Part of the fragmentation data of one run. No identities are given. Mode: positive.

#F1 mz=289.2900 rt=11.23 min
88.121 0.19 | 106.137 0.42 | 107.134 0.03 | 270.335 1.00 | 271.324 0.17

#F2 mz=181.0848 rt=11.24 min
67.089 0.03 | 69.058 0.02 | 77.081 0.01 | 79.063 0.05 | 91.093 0.02 | 93.102 0.10 | 113.086 0.03 | 121.120 0.12 | 123.167 0.04 | 125.134 0.02 | 127.009 0.03 | 135.084 0.20 | 136.135 0.01 | 139.043 0.39 | 140.067 0.02 | 145.189 0.03 | 149.013 0.16 | 151.118 0.01 | 153.047 0.90 | 154.039 0.03 | 163.073 1.00 | 163.968 0.02 | 166.023 0.02

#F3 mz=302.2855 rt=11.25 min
90.103 0.03 | 99.098 0.03 | 103.099 0.11 | 104.100 0.31 | 115.118 0.03 | 116.101 0.02 | 129.108 0.02 | 131.121 0.20 | 132.104 0.79 | 141.171 0.04 | 150.121 0.08 | 155.141 0.05 | 158.170 0.12 | 159.125 0.04 | 170.218 0.02 | 173.146 0.13 | 176.148 0.09 | 183.162 0.21 | 184.186 0.02 | 201.151 1.00 | 202.148 0.40 | 207.220 0.03 | 219.166 0.03 | 220.243 0.04 | 228.244 0.08 | 246.272 0.16 | 258.234 0.02 | 285.252 0.33

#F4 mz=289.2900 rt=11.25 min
107.129 1.00 | 145.163 0.03 | 188.135 0.02 | 201.251 0.07 | 202.200 0.03 | 211.166 0.02 | 215.086 0.03 | 225.087 0.02 | 229.190 0.09 | 232.162 0.02 | 233.222 0.04 | 241.173 0.02 | 248.274 0.02 | 257.087 0.19 | 261.318 0.09 | 272.057 0.17

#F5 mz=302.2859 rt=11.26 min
103.101 0.13 | 104.092 0.29 | 115.139 0.04 | 122.091 0.02 | 127.147 0.02 | 129.096 0.02 | 130.140 0.02 | 131.111 0.23 | 132.124 0.86 | 150.114 0.06 | 155.133 0.04 | 157.075 0.02 | 158.171 0.12 | 159.156 0.04 | 165.194 0.01 | 170.202 0.03 | 173.139 0.13 | 176.143 0.08 | 183.148 0.23 | 184.204 0.02 | 201.180 1.00 | 202.152 0.41 | 219.136 0.04 | 220.193 0.05 | 228.262 0.09 | 246.271 0.15 | 258.299 0.03 | 285.254 0.29

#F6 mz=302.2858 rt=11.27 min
90.101 0.04 | 99.118 0.02 | 103.098 0.12 | 104.109 0.28 | 115.112 0.04 | 122.155 0.02 | 129.118 0.02 | 131.102 0.21 | 132.131 0.86 | 141.152 0.04 | 150.126 0.07 | 155.153 0.05 | 157.085 0.02 | 158.162 0.15 | 159.172 0.04 | 170.212 0.02 | 173.177 0.13 | 176.177 0.09 | 183.174 0.23 | 201.167 1.00 | 202.182 0.40 | 207.258 0.02 | 219.177 0.04 | 220.236 0.06 | 228.265 0.09 | 246.309 0.16 | 258.296 0.03 | 285.266 0.27

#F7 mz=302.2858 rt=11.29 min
90.054 0.04 | 101.075 0.02 | 103.100 0.13 | 104.090 0.32 | 115.132 0.04 | 127.133 0.02 | 129.094 0.03 | 131.124 0.23 | 132.109 0.94 | 141.104 0.04 | 150.076 0.07 | 155.147 0.06 | 157.124 0.02 | 158.154 0.12 | 159.199 0.04 | 170.215 0.02 | 173.102 0.13 | 176.158 0.11 | 183.152 0.23 | 184.211 0.02 | 201.157 1.00 | 202.146 0.43 | 219.197 0.05 | 220.195 0.05 | 228.236 0.09 | 246.291 0.18 | 258.279 0.02 | 285.254 0.25

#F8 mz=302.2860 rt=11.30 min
90.088 0.04 | 99.119 0.02 | 104.142 0.32 | 115.098 0.03 | 116.109 0.03 | 122.132 0.02 | 129.124 0.03 | 131.151 0.25 | 132.136 0.89 | 141.185 0.04 | 150.148 0.07 | 155.169 0.05 | 157.140 0.02 | 158.176 0.14 | 159.189 0.03 | 170.200 0.03 | 173.154 0.13 | 176.190 0.10 | 183.138 0.22 | 201.196 1.00 | 202.156 0.39 | 219.139 0.03 | 220.163 0.05 | 228.252 0.09 | 240.287 0.02 | 246.292 0.18 | 258.240 0.02 | 285.271 0.20

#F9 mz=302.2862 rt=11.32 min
75.100 0.02 | 89.101 0.02 | 90.128 0.05 | 97.108 0.01 | 99.117 0.03 | 104.131 0.36 | 115.134 0.04 | 127.138 0.03 | 129.136 0.03 | 132.152 0.99 | 141.188 0.05 | 150.135 0.08 | 155.167 0.06 | 157.192 0.02 | 158.202 0.15 | 159.155 0.04 | 173.209 0.15 | 176.213 0.12 | 183.191 0.26 | 184.200 0.03 | 201.178 1.00 | 202.180 0.46 | 219.173 0.04 | 220.215 0.04 | 228.285 0.09 | 246.307 0.18 | 258.279 0.02 | 285.266 0.18

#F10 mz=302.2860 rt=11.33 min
90.120 0.05 | 103.113 0.14 | 104.118 0.32 | 115.133 0.03 | 116.137 0.03 | 122.155 0.02 | 127.121 0.03 | 129.129 0.03 | 130.140 0.02 | 131.143 0.26 | 132.129 1.00 | 141.144 0.04 | 150.129 0.08 | 155.164 0.04 | 157.131 0.02 | 158.183 0.15 | 159.163 0.03 | 173.165 0.13 | 176.175 0.12 | 183.182 0.20 | 184.225 0.02 | 201.194 0.89 | 202.173 0.41 | 219.223 0.03 | 228.269 0.08 | 246.300 0.17 | 258.294 0.03 | 285.283 0.14

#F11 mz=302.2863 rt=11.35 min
75.048 0.02 | 89.099 0.01 | 101.094 0.02 | 103.100 0.14 | 104.108 0.37 | 116.137 0.02 | 117.155 0.01 | 122.148 0.02 | 129.143 0.02 | 131.142 0.27 | 132.112 1.00 | 150.133 0.09 | 155.151 0.05 | 157.109 0.02 | 158.166 0.17 | 170.222 0.04 | 173.168 0.11 | 176.166 0.13 | 183.174 0.19 | 201.147 0.91 | 202.158 0.36 | 219.154 0.02 | 220.210 0.05 | 246.283 0.14 | 258.261 0.04 | 270.299 0.01 | 285.239 0.08

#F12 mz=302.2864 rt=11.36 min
90.069 0.04 | 103.111 0.15 | 104.113 0.35 | 115.101 0.03 | 116.146 0.03 | 122.153 0.02 | 129.095 0.02 | 131.118 0.29 | 132.091 1.00 | 141.093 0.03 | 150.099 0.08 | 155.110 0.04 | 158.156 0.17 | 159.095 0.03 | 170.213 0.03 | 173.145 0.12 | 176.129 0.11 | 183.117 0.16 | 201.137 0.78 | 202.144 0.35 | 219.145 0.02 | 220.226 0.05 | 228.225 0.07 | 246.284 0.12 | 258.226 0.03 | 259.169 0.02 | 284.323 0.10 | 285.193 0.06

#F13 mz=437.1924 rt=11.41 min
159.055 0.02 | 243.071 0.04 | 259.113 0.02 | 261.162 0.01 | 293.245 0.01 | 303.199 1.00 | 304.201 0.03 | 377.232 0.05 | 379.314 0.01 | 391.233 0.03 | 392.340 0.02 | 393.188 0.01 | 401.254 0.02 | 405.129 0.06 | 407.215 0.10 | 409.197 0.02 | 418.469 0.02 | 419.262 0.11 | 420.414 0.02

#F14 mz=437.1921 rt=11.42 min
159.204 0.01 | 169.116 0.02 | 201.142 0.01 | 243.132 0.03 | 259.233 0.03 | 303.227 1.00 | 304.199 0.05 | 377.252 0.04 | 379.280 0.01 | 381.426 0.01 | 391.243 0.04 | 392.250 0.02 | 393.238 0.02 | 401.222 0.02 | 405.207 0.04 | 407.305 0.10 | 409.189 0.02 | 418.493 0.02 | 419.337 0.11 | 420.406 0.02

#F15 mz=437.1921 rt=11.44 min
159.135 0.01 | 169.073 0.01 | 229.056 0.01 | 243.129 0.04 | 259.198 0.04 | 261.246 0.01 | 273.222 0.01 | 303.209 1.00 | 304.321 0.03 | 349.291 0.01 | 373.160 0.02 | 377.258 0.05 | 379.284 0.01 | 391.297 0.03 | 392.359 0.01 | 393.355 0.02 | 401.392 0.02 | 405.357 0.06 | 407.259 0.10 | 408.238 0.01 | 409.213 0.02 | 419.422 0.11 | 420.403 0.01

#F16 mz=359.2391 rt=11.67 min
167.174 0.06 | 185.073 0.26 | 209.080 0.06 | 215.230 0.04 | 247.134 0.04 | 259.227 0.03 | 261.275 0.05 | 271.182 0.04 | 285.229 0.05 | 296.189 0.04 | 297.224 0.06 | 299.059 1.00 | 301.260 0.04 | 303.341 0.14 | 309.376 0.05 | 313.221 0.17 | 315.270 0.15 | 316.314 0.06 | 323.335 0.06 | 327.352 0.41 | 329.282 0.05 | 341.305 0.63

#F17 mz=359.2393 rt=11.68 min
185.191 0.23 | 209.122 0.04 | 215.251 0.04 | 223.099 0.04 | 243.177 0.05 | 244.262 0.03 | 247.284 0.06 | 285.195 0.06 | 295.352 0.06 | 299.085 1.00 | 303.327 0.13 | 309.319 0.04 | 312.329 0.05 | 313.212 0.22 | 314.675 0.06 | 315.346 0.12 | 327.268 0.51 | 328.298 0.03 | 329.275 0.04 | 330.390 0.04 | 331.352 0.10 | 341.334 0.59 | 342.296 0.03 | 343.114 0.07 | 344.205 0.07 | 345.224 0.03

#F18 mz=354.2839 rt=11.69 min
103.094 1.00 | 119.161 0.01 | 163.099 0.01 | 175.107 0.80 | 322.270 0.02 | 337.312 0.19

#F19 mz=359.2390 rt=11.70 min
163.070 0.05 | 185.129 0.35 | 211.142 0.04 | 269.007 0.06 | 285.221 0.11 | 297.334 0.05 | 299.126 1.00 | 303.276 0.22 | 312.275 0.05 | 313.135 0.14 | 315.245 0.13 | 316.344 0.05 | 327.262 0.48 | 329.279 0.07 | 331.280 0.06 | 340.671 0.27

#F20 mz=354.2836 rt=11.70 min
103.121 1.00 | 119.133 0.01 | 163.192 0.01 | 175.111 0.83 | 322.232 0.01 | 335.206 0.02 | 337.177 0.24

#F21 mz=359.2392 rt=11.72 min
167.105 0.03 | 181.147 0.03 | 185.066 0.28 | 209.115 0.03 | 243.940 0.06 | 247.166 0.04 | 269.287 0.05 | 275.279 0.03 | 285.196 0.11 | 297.260 0.06 | 299.011 1.00 | 301.209 0.03 | 303.265 0.13 | 309.304 0.03 | 311.037 0.04 | 312.266 0.05 | 313.227 0.10 | 315.110 0.13 | 317.254 0.04 | 326.276 0.03 | 327.244 0.31 | 328.362 0.04 | 329.203 0.04 | 331.279 0.05 | 341.341 0.48 | 342.698 0.05 | 350.997 0.03

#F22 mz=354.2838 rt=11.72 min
103.104 1.00 | 119.100 0.01 | 163.151 0.01 | 175.118 0.82 | 322.213 0.01 | 337.346 0.19

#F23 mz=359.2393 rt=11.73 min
167.068 0.07 | 185.146 0.35 | 205.144 0.03 | 209.136 0.06 | 226.229 0.04 | 245.281 0.04 | 247.236 0.04 | 257.321 0.05 | 265.299 0.03 | 269.331 0.04 | 285.278 0.04 | 286.163 0.03 | 299.083 1.00 | 299.838 0.03 | 302.680 0.03 | 313.309 0.11 | 315.351 0.10 | 323.384 0.04 | 327.351 0.41 | 329.355 0.05 | 341.356 0.63 | 342.392 0.04 | 344.293 0.05 | 349.264 0.03

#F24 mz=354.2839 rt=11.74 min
103.126 1.00 | 163.176 0.01 | 175.130 0.85 | 322.249 0.01 | 335.260 0.01 | 337.357 0.20

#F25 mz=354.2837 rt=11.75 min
103.101 1.00 | 119.100 0.02 | 175.123 0.85 | 309.249 0.01 | 322.146 0.01 | 335.363 0.01 | 337.312 0.21

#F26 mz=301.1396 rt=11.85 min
104.108 0.06 | 161.160 0.03 | 163.169 0.05 | 170.971 0.14 | 173.129 0.04 | 187.203 0.05 | 189.040 0.04 | 201.097 0.06 | 217.208 0.05 | 227.198 0.08 | 229.219 0.04 | 231.245 0.05 | 241.167 0.10 | 242.241 0.03 | 243.158 0.05 | 244.277 0.07 | 245.146 1.00 | 255.297 0.28 | 256.314 0.08 | 257.148 0.21 | 258.179 0.08 | 265.316 0.08 | 269.169 0.30 | 271.219 0.23 | 272.285 0.11 | 273.136 0.10 | 283.248 0.59 | 285.282 0.09

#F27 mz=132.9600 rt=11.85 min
87.077 0.08 | 88.978 0.52 | 101.033 1.00 | 103.132 0.03 | 119.130 0.01

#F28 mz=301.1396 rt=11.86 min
161.154 0.06 | 171.065 0.14 | 173.217 0.04 | 185.031 0.07 | 189.119 0.07 | 201.112 0.07 | 203.220 0.07 | 213.227 0.04 | 215.183 0.04 | 225.167 0.04 | 229.161 0.04 | 231.220 0.05 | 239.036 0.04 | 241.231 0.06 | 242.237 0.05 | 243.261 0.12 | 245.124 1.00 | 255.275 0.26 | 256.302 0.14 | 257.286 0.21 | 258.245 0.07 | 259.261 0.10 | 269.200 0.33 | 271.222 0.24 | 272.272 0.13 | 273.256 0.05 | 283.255 0.69 | 284.137 0.07

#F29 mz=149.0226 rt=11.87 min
58.005 0.01 | 81.058 0.06 | 85.077 0.03 | 94.056 0.02 | 101.077 0.03 | 103.108 0.02 | 116.973 1.00 | 117.999 0.01 | 118.985 0.21 | 121.037 0.86 | 122.118 0.02 | 131.165 0.14 | 132.068 0.02 | 134.052 0.01 | 134.967 0.02 | 145.023 0.02

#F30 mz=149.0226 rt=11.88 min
85.009 0.04 | 103.102 0.02 | 105.126 0.03 | 115.076 0.02 | 117.030 1.00 | 119.036 0.15 | 121.043 0.89 | 122.094 0.09 | 129.127 0.02 | 130.171 0.04 | 131.030 0.11 | 133.055 0.02 | 135.048 0.05 | 145.081 0.02

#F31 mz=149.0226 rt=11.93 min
85.057 0.03 | 93.102 0.17 | 105.098 0.10 | 107.113 0.23 | 112.145 0.01 | 116.979 1.00 | 118.142 0.03 | 119.079 0.35 | 121.037 0.87 | 128.146 0.02 | 129.033 0.02 | 130.141 0.02 | 131.094 0.10 | 132.156 0.03 | 134.117 0.01 | 135.089 0.01 | 136.115 0.04 | 145.049 0.02

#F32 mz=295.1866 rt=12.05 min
163.178 0.02 | 171.148 0.02 | 175.171 0.01 | 179.227 0.02 | 183.067 0.68 | 195.205 0.02 | 211.239 0.02 | 219.015 0.05 | 221.260 0.05 | 223.108 0.04 | 232.920 1.00 | 233.963 0.06 | 235.073 0.02 | 237.185 0.04 | 238.246 0.02 | 239.156 0.02 | 250.274 0.03 | 251.070 0.06 | 252.241 0.03 | 262.330 0.06 | 263.244 0.21 | 265.163 0.08 | 266.270 0.03 | 267.134 0.05 | 277.258 0.44 | 278.284 0.02 | 280.299 0.02 | 281.172 0.02

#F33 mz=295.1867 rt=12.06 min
121.147 0.03 | 161.151 0.02 | 163.176 0.03 | 165.103 0.02 | 179.008 0.03 | 183.050 0.92 | 211.174 0.03 | 223.068 0.04 | 225.179 0.03 | 231.282 0.03 | 232.902 1.00 | 234.013 0.03 | 235.102 0.04 | 237.069 0.06 | 238.272 0.03 | 245.256 0.07 | 249.282 0.05 | 251.156 0.10 | 253.300 0.03 | 258.950 0.04 | 263.277 0.28 | 265.142 0.10 | 267.315 0.05 | 276.223 0.03 | 277.251 0.46 | 279.263 0.02 | 281.203 0.02 | 286.821 0.03

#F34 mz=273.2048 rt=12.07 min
111.092 0.03 | 129.097 0.06 | 143.086 0.71 | 161.078 1.00 | 215.165 0.03 | 216.271 0.02 | 227.172 0.02 | 228.258 0.01 | 229.186 0.04 | 230.161 0.03 | 241.194 0.20 | 242.236 0.01 | 243.184 0.01 | 245.225 0.02 | 255.295 0.02

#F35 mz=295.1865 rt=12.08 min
125.126 0.03 | 161.185 0.03 | 163.185 0.02 | 183.060 0.93 | 185.130 0.02 | 209.215 0.02 | 219.010 0.02 | 221.249 0.04 | 223.103 0.05 | 225.241 0.03 | 232.916 1.00 | 235.206 0.04 | 236.145 0.02 | 237.244 0.04 | 239.249 0.04 | 251.218 0.10 | 252.255 0.03 | 253.260 0.08 | 259.218 0.03 | 263.281 0.20 | 265.116 0.08 | 266.221 0.02 | 267.232 0.05 | 276.275 0.02 | 277.312 0.50 | 278.328 0.02 | 279.314 0.05 | 286.809 0.03

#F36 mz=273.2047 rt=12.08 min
111.134 0.03 | 129.079 0.08 | 143.052 0.74 | 161.069 1.00 | 161.950 0.01 | 215.199 0.02 | 217.038 0.01 | 227.111 0.03 | 228.147 0.03 | 229.143 0.02 | 230.088 0.02 | 231.226 0.01 | 241.192 0.19 | 242.049 0.02 | 242.971 0.01 | 245.278 0.02 | 255.267 0.01 | 258.991 0.01

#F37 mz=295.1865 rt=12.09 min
167.164 0.02 | 171.214 0.05 | 183.075 0.55 | 199.167 0.02 | 221.222 0.02 | 223.113 0.04 | 225.266 0.02 | 232.902 1.00 | 233.980 0.03 | 237.152 0.06 | 238.260 0.05 | 239.240 0.02 | 240.267 0.02 | 241.202 0.02 | 249.035 0.02 | 250.187 0.06 | 251.142 0.06 | 252.247 0.03 | 253.160 0.03 | 263.231 0.27 | 264.268 0.05 | 265.172 0.10 | 267.244 0.06 | 268.235 0.02 | 277.323 0.32 | 279.161 0.03 | 281.106 0.02 | 283.141 0.02

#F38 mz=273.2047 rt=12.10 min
129.087 0.07 | 143.108 0.70 | 161.056 1.00 | 199.167 0.01 | 215.178 0.03 | 216.195 0.01 | 217.161 0.01 | 227.111 0.03 | 228.146 0.03 | 229.142 0.04 | 230.128 0.03 | 231.241 0.02 | 241.187 0.19 | 242.108 0.01 | 243.172 0.01 | 245.141 0.02 | 255.206 0.03

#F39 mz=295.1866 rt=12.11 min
151.197 0.02 | 157.180 0.04 | 163.205 0.03 | 169.189 0.02 | 181.211 0.02 | 183.028 0.86 | 219.052 0.07 | 223.100 0.02 | 232.894 1.00 | 233.942 0.05 | 235.210 0.02 | 238.301 0.05 | 239.233 0.03 | 240.263 0.03 | 249.256 0.03 | 250.901 0.12 | 252.126 0.03 | 253.221 0.05 | 259.067 0.05 | 263.288 0.30 | 264.282 0.07 | 265.095 0.13 | 266.301 0.03 | 267.238 0.05 | 277.283 0.35 | 279.205 0.03 | 280.255 0.04 | 286.823 0.04

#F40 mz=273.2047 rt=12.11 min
111.116 0.02 | 129.053 0.05 | 143.060 0.61 | 161.045 1.00 | 215.142 0.01 | 227.191 0.02 | 228.246 0.02 | 229.274 0.02 | 230.187 0.02 | 231.179 0.02 | 241.109 0.14 | 243.245 0.02 | 245.142 0.01 | 255.239 0.04

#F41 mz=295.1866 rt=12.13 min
165.001 0.02 | 183.050 0.52 | 183.903 0.02 | 185.202 0.03 | 205.203 0.03 | 207.119 0.02 | 209.145 0.02 | 218.940 0.03 | 225.141 0.03 | 232.892 1.00 | 233.906 0.07 | 235.110 0.03 | 238.132 0.06 | 239.168 0.01 | 240.210 0.02 | 241.198 0.02 | 249.222 0.05 | 250.225 0.02 | 251.066 0.10 | 253.208 0.03 | 263.040 0.28 | 265.252 0.12 | 267.202 0.07 | 277.260 0.24 | 278.300 0.03 | 279.283 0.02 | 280.323 0.04 | 280.959 0.01

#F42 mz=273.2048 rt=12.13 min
111.114 0.03 | 115.113 0.01 | 129.076 0.07 | 143.058 0.70 | 161.070 1.00 | 199.210 0.01 | 213.168 0.01 | 214.144 0.02 | 215.231 0.03 | 216.224 0.02 | 217.200 0.01 | 227.284 0.03 | 228.157 0.02 | 229.242 0.03 | 230.086 0.03 | 231.208 0.02 | 240.258 0.01 | 241.141 0.15 | 242.149 0.02 | 243.104 0.02 | 244.071 0.02 | 245.186 0.02 | 255.316 0.02 | 263.789 0.02

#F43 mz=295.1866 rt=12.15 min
163.204 0.01 | 167.117 0.01 | 171.185 0.02 | 183.095 0.52 | 202.970 0.02 | 218.943 0.05 | 222.987 0.02 | 232.920 1.00 | 233.971 0.06 | 236.051 0.01 | 237.134 0.04 | 238.273 0.04 | 240.130 0.01 | 249.287 0.04 | 251.181 0.06 | 252.315 0.03 | 259.248 0.04 | 267.258 0.06 | 280.283 0.03

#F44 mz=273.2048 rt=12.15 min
129.089 0.05 | 143.114 0.67 | 161.084 1.00 | 189.213 0.01 | 214.245 0.01 | 215.160 0.02 | 216.273 0.02 | 217.160 0.01 | 227.286 0.03 | 228.214 0.03 | 229.164 0.02 | 230.165 0.04 | 231.263 0.02 | 240.129 0.01 | 241.274 0.17 | 243.102 0.02 | 244.211 0.01 | 245.150 0.02 | 255.292 0.03 | 259.223 0.01

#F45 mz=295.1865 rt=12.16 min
183.021 0.48 | 199.123 0.01 | 219.006 0.04 | 221.283 0.02 | 223.060 0.03 | 232.901 1.00 | 233.868 0.05 | 235.058 0.03 | 237.280 0.02 | 238.182 0.02 | 241.230 0.02 | 245.262 0.02 | 249.216 0.04 | 250.116 0.04 | 251.086 0.07 | 252.284 0.04 | 253.284 0.02 | 254.275 0.01 | 259.327 0.02 | 263.265 0.16 | 265.144 0.07 | 266.227 0.03 | 267.108 0.03 | 267.907 0.02 | 277.258 0.16 | 280.186 0.02 | 283.058 0.02 | 286.709 0.02

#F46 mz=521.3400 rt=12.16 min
185.190 0.04 | 258.217 0.02 | 443.349 0.01 | 502.525 1.00 | 503.431 0.88 | 504.226 0.03

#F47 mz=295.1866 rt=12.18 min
171.197 0.02 | 183.052 0.69 | 199.179 0.02 | 207.194 0.02 | 211.214 0.02 | 218.949 0.06 | 223.154 0.03 | 225.182 0.02 | 232.887 1.00 | 233.935 0.05 | 237.204 0.03 | 238.227 0.05 | 245.293 0.04 | 249.246 0.04 | 250.761 0.14 | 252.157 0.03 | 253.232 0.03 | 258.302 0.01 | 259.313 0.03 | 263.267 0.24 | 265.115 0.11 | 266.194 0.02 | 267.219 0.07 | 277.269 0.24 | 278.081 0.03 | 280.234 0.02 | 281.236 0.03 | 286.735 0.03

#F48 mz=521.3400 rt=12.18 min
185.196 0.03 | 258.246 0.02 | 443.394 0.01 | 502.655 1.00 | 503.587 0.52 | 504.280 0.02

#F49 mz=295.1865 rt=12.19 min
171.183 0.02 | 179.158 0.02 | 183.049 0.47 | 211.210 0.02 | 218.896 0.02 | 223.103 0.02 | 232.903 1.00 | 234.046 0.03 | 235.178 0.01 | 237.187 0.03 | 238.120 0.02 | 239.162 0.02 | 245.260 0.03 | 249.187 0.05 | 250.136 0.02 | 251.040 0.06 | 252.178 0.03 | 253.198 0.02 | 254.228 0.02 | 263.259 0.18 | 264.166 0.02 | 265.134 0.11 | 267.214 0.03 | 277.261 0.26 | 278.330 0.02 | 279.315 0.02 | 280.245 0.02 | 281.310 0.03

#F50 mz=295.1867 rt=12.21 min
95.096 0.01 | 163.114 0.01 | 179.211 0.02 | 183.054 0.34 | 218.858 0.04 | 221.136 0.02 | 223.079 0.03 | 225.192 0.02 | 232.875 1.00 | 233.897 0.06 | 235.137 0.02 | 236.141 0.02 | 237.201 0.03 | 238.109 0.03 | 239.224 0.03 | 249.141 0.03 | 250.290 0.02 | 251.096 0.11 | 252.276 0.02 | 259.027 0.02 | 263.332 0.13 | 264.280 0.04 | 265.152 0.09 | 266.250 0.02 | 267.190 0.05 | 277.224 0.18 | 278.310 0.03 | 280.181 0.02

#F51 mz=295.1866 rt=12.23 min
123.026 0.01 | 169.171 0.01 | 171.139 0.02 | 183.050 0.37 | 197.158 0.01 | 199.167 0.02 | 202.905 0.01 | 213.142 0.02 | 218.927 0.02 | 225.252 0.01 | 232.880 1.00 | 233.912 0.06 | 235.193 0.03 | 236.143 0.01 | 237.215 0.03 | 238.201 0.02 | 251.082 0.04 | 252.266 0.04 | 253.244 0.01 | 255.041 0.02 | 258.746 0.01 | 263.289 0.13 | 264.244 0.01 | 265.146 0.07 | 266.208 0.03 | 267.336 0.03 | 277.279 0.13 | 280.294 0.02

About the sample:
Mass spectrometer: LTQ Orbitrap Velos (Thermo Scientific)
Study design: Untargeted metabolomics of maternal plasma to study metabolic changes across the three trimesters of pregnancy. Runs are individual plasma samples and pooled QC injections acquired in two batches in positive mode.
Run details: run type: pooled QC
Dataset: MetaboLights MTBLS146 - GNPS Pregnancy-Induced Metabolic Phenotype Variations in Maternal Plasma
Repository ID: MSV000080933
